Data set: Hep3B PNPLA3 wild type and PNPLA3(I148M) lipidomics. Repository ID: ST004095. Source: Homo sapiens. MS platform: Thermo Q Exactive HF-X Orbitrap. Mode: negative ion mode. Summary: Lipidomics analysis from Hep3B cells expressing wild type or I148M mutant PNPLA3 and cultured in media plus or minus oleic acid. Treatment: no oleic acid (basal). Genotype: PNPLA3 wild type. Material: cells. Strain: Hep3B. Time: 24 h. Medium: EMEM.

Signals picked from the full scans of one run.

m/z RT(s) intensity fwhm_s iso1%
715.613 1129 7.7e4 132 -
834.756 1129 7.6e4 5 52
735.582 1130 2.4e5 104 -
1649.909 1130 6.4e4 7 72
727.648 1130 6.0e4 70 -
271.228 1130 4.7e4 69 -
1575.903 1132 4.2e4 9 -
1385.949 1133 1.7e5 10 93
736.585 1133 1.2e5 130 -
1471.962 1134 3.1e5 8 91
1539.948 1134 1.1e5 9 96
839.619 1134 9.7e4 66 -
1029.872 1134 7.2e4 104 -
1607.936 1134 6.5e4 6 96
724.487 1135 1.1e5 9 81
214.360 1135 6.7e4 34 -
724.685 1136 5.9e4 7 53
725.491 1136 5.5e4 8 -
1411.965 1138 3.7e5 9 101
1433.947 1138 5.8e4 8 120
967.845 1139 4.2e4 5 -
1475.995 1141 2.6e5 12 89
1497.976 1141 5.3e4 12 -
1479.005 1141 3.9e4 16 -
736.684 1142 5.0e4 5 -
1347.932 1143 5.4e4 12 89
1373.948 1144 2.5e5 12 82
1437.982 1144 2.4e5 9 106
1395.931 1144 7.3e4 12 -
221.154 1144 5.3e4 75 -
1459.960 1144 5.3e4 8 81
1498.980 1144 4.7e4 9 105
520.910 1145 2.6e5 12 11
248.972 1145 1.9e5 12 -
699.479 1145 8.8e4 11 68
248.945 1145 6.4e4 17 -
248.948 1145 4.9e4 9 -
1558.925 1145 4.2e4 10 -
1421.946 1146 2.4e5 12 91
846.756 1146 1.6e5 8 62
820.741 1146 1.2e5 5 56
1489.934 1146 8.2e4 15 88
822.756 1147 1.9e5 5 63
407.169 1147 9.3e4 52 -
294.179 1147 6.0e4 154 -
1557.923 1147 5.4e4 14 -
848.771 1148 2.6e5 5 65
551.541 1148 2.0e5 88 46
916.760 1148 4.9e4 5 -
744.598 1148 4.9e4 37 -
556.502 1149 1.5e5 96 21
582.531 1149 4.9e4 34 -
1720.914 1149 4.1e4 6 -
1491.943 1149 4.0e4 17 -
1515.949 1150 1.6e5 11 101
1583.936 1150 9.6e4 10 88
566.560 1150 9.4e4 70 -
541.484 1150 8.5e4 71 -
569.515 1150 6.4e4 32 51
474.286 1150 4.6e4 14 -
481.332 1151 1.1e5 28 40
236.105 1151 6.4e4 30 -
738.583 1151 4.9e4 21 -
712.487 1152 1.5e5 11 116
239.059 1152 6.8e4 7 -
223.028 1152 6.2e4 5 -
1651.924 1152 5.9e4 12 -
297.162 1152 4.4e4 69 -
290.866 1153 4.4e4 42 -
1541.965 1155 1.3e5 10 93
1609.951 1155 7.2e4 11 -
214.359 1155 5.0e4 4 -
725.495 1155 1.5e5 10 87
612.565 1155 8.0e4 78 -
514.454 1155 4.3e4 21 -
583.530 1156 2.5e5 93 -
579.572 1156 1.8e5 95 42
708.689 1157 7.9e4 4 -
1610.954 1157 6.1e4 11 -
862.685 1157 5.5e4 6 83
688.958 1157 4.2e4 10 -
565.557 1158 2.2e5 93 -
1294.125 1158 6.2e4 4 86
625.577 1158 4.5e4 25 -
1413.980 1159 1.8e5 11 -
1415.986 1159 7.8e4 10 -
1387.965 1160 4.0e4 12 -
248.972 1161 1.7e5 21 -
1478.011 1161 1.3e5 12 -
1414.983 1162 1.5e5 11 -
248.889 1163 6.8e4 32 -
1479.016 1163 1.1e5 11 58
1439.996 1164 2.4e5 10 85
1461.976 1165 4.5e4 12 -
848.772 1166 8.6e4 5 59
822.757 1167 7.5e4 5 55
1013.827 1168 4.8e4 22 -
1375.964 1171 1.8e5 11 84
1592.375 1171 5.0e4 5 121
1404.990 1171 6.1e4 12 -
995.877 1172 1.7e5 5 71
1063.865 1172 7.6e4 5 55
713.495 1174 5.4e4 13 93
1518.967 1175 4.1e4 11 -
1294.127 1175 4.0e4 5 89
778.638 1175 3.9e4 12 -
1475.991 1177 1.3e5 12 94
727.005 1177 4.4e4 11 -
1517.964 1178 5.2e4 16 -
226.911 1178 4.0e4 12 -
1543.979 1179 4.9e4 12 68
691.697 1179 4.0e4 38 -
726.502 1180 6.8e4 6 -
506.982 1180 4.5e4 13 -
248.928 1180 4.5e4 26 -
334.997 1181 1.7e5 6 -
332.922 1181 1.5e5 8 -
514.893 1181 1.5e5 11 -
402.985 1181 1.5e5 10 -
430.069 1181 9.4e4 6 -
248.989 1181 7.7e4 13 -
359.071 1181 7.5e4 12 -
435.894 1181 5.4e4 10 -
462.880 1181 4.4e4 10 -
243.947 1181 4.2e4 14 -
848.772 1182 3.7e5 5 67
248.945 1182 3.1e5 9 -
249.031 1182 2.5e5 4 -
248.975 1182 2.3e5 8 -
286.027 1182 2.0e5 12 -
248.948 1182 1.8e5 11 -
204.970 1182 1.7e5 9 -
400.909 1182 1.7e5 11 -
306.919 1182 1.6e5 8 -
536.884 1182 1.5e5 34 -
214.359 1182 1.0e5 13 -
248.980 1182 9.9e4 7 -
304.914 1182 9.8e4 6 -
248.940 1182 9.6e4 9 -
248.936 1182 7.8e4 9 -
218.878 1182 7.3e4 9 -
336.942 1182 7.3e4 8 -
430.929 1182 6.2e4 8 -
464.955 1182 6.1e4 12 -
440.889 1182 5.0e4 5 -
553.502 1182 4.9e4 7 -
396.968 1182 4.4e4 9 -
504.866 1182 4.4e4 12 -
446.906 1183 2.1e5 10 -
362.941 1183 1.2e5 9 -
333.938 1183 8.0e4 12 -
247.820 1183 7.1e4 12 -
248.932 1183 6.2e4 6 -
1443.014 1183 5.6e4 11 -
1415.995 1183 5.5e4 9 75
394.892 1183 5.4e4 9 -
1481.030 1183 5.4e4 10 -
876.803 1183 5.1e4 5 -
918.717 1183 5.1e4 15 -
330.036 1183 4.5e4 33 -
488.894 1183 4.3e4 12 -
280.967 1183 4.1e4 11 -
328.904 1183 4.0e4 7 -
212.965 1183 4.0e4 22 -
470.972 1184 1.1e5 12 -
374.907 1184 1.1e5 12 -
404.929 1184 9.6e4 5 -
250.108 1184 9.1e4 10 -
594.592 1184 8.9e4 80 -
368.890 1184 7.8e4 9 -
874.787 1184 6.3e4 9 -
308.916 1184 5.9e4 11 -
472.917 1184 4.9e4 11 -
540.906 1184 4.8e4 12 -
436.877 1184 4.6e4 11 -
376.904 1184 4.3e4 13 -
482.877 1184 4.2e4 8 -
300.902 1184 4.0e4 12 -
249.035 1185 1.8e5 9 -
248.890 1185 1.7e5 12 -
468.897 1185 1.0e5 13 -
582.880 1185 8.5e4 33 -
214.362 1185 7.4e4 18 -
401.925 1185 5.3e4 11 -
650.868 1186 4.4e4 12 -
498.916 1186 4.1e4 7 -
352.988 1187 4.5e4 12 -
1442.009 1188 6.6e4 13 -
556.881 1188 6.0e4 26 -
510.881 1188 5.7e4 30 -
1294.127 1189 1.0e5 5 83
364.880 1189 5.0e4 34 -
248.980 1190 5.7e4 7 -
744.598 1191 4.5e4 30 -
275.076 1191 4.4e4 36 -
288.140 1193 6.5e4 62 -
297.059 1194 4.8e4 51 -
229.905 1196 7.7e4 33 -
1378.982 1196 6.5e4 11 -
839.619 1196 4.6e4 11 52
